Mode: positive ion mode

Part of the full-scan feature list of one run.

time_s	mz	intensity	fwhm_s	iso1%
16	272.936	5.7e3	3	-
16	232.930	5.6e3	2	-
16	214.918	2.9e4	11	5
16	295.122	1.2e4	2	13
16	305.149	7.7e3	2	-
16	259.143	5.6e3	2	-
17	265.146	1.7e4	1	12
17	273.955	1.3e4	2	-
17	146.164	4.6e4	2	8
17	129.139	4.2e4	3	9
18	112.111	3.9e4	2	5
18	274.968	7.1e3	2	-
18	151.036	3.7e4	2	16
18	187.057	3.3e4	2	-
18	301.040	2.7e4	1	-
18	169.045	2.2e4	1	-
18	257.979	2.1e4	2	-
18	245.237	1.4e4	2	-
18	168.565	9.6e3	2	-
18	126.999	9.6e3	2	-
18	300.078	9.1e3	1	-
18	145.008	8.5e3	1	-
18	168.025	8.2e3	1	-
18	171.100	6.2e3	2	-
18	188.057	6.0e3	2	-
18	239.035	5.8e3	3	-
18	225.988	5.1e4	1	-
18	224.992	5.0e4	1	-
18	82.014	4.1e4	2	-
18	239.969	2.1e4	1	-
18	262.010	2.0e4	1	-
18	198.941	1.9e4	2	17
18	146.028	1.9e4	2	-
18	182.963	1.6e4	1	-
18	191.140	1.4e4	1	-
18	323.094	1.3e4	2	-
18	124.040	1.2e4	2	-
18	200.973	1.1e4	1	-
18	125.037	1.0e4	2	-
18	73.530	7.0e3	2	-
18	195.994	6.9e3	1	-
18	159.560	6.9e3	2	-
18	199.611	6.1e3	2	55
18	83.014	5.8e3	2	-
19	252.165	1.0e4	2	-
19	204.135	9.1e3	1	-
19	320.220	8.5e3	1	-
19	309.168	2.4e4	2	-
19	317.053	6.3e3	2	-
19	169.094	2.2e4	1	-
20	559.208	5.4e4	1	-
20	375.143	4.7e4	1	-
20	543.233	3.8e4	1	-
20	189.161	3.3e4	2	10
20	407.091	3.0e4	2	-
20	427.155	1.5e4	1	-
20	178.058	1.5e4	2	-
20	556.947	9.6e3	1	-
20	122.924	5.2e4	1	-
20	487.110	4.0e4	1	-
20	291.014	4.0e4	1	-
20	306.988	3.8e4	1	-
20	419.123	3.1e4	1	-
20	190.913	2.7e4	1	-
20	387.010	2.4e4	1	-
20	200.042	1.8e4	1	-
20	403.148	1.7e4	1	-
20	484.041	1.6e4	1	-
20	188.176	6.4e3	3	-
20	196.049	2.3e4	1	-
20	197.101	1.9e4	2	-
20	179.091	1.2e4	2	-
20	180.075	5.1e3	1	-
21	212.853	3.7e4	1	-
21	196.878	2.4e4	1	-
21	201.933	2.3e4	2	-
21	193.000	1.7e4	1	-
21	414.006	9.1e3	1	-
21	180.905	6.9e3	1	-
21	157.108	1.9e4	2	-
21	162.955	1.5e4	2	-
21	321.896	6.2e3	2	-
21	206.057	5.0e4	2	-
21	189.135	3.3e4	1	-
21	369.030	2.1e4	2	-
21	337.173	1.9e4	1	-
21	348.934	1.4e4	1	-
21	272.125	1.3e4	2	-
21	385.003	1.0e4	1	-
21	185.959	9.1e3	2	-
21	353.055	8.9e3	1	-
21	364.910	8.9e3	2	-
21	329.087	7.4e3	2	-
21	254.021	6.9e3	2	-
21	495.936	6.6e3	1	-
21	169.986	6.0e3	1	-
21	112.085	5.7e3	2	-
21	93.044	5.5e3	2	-
22	367.143	5.3e4	1	-
22	258.403	4.6e4	1	-
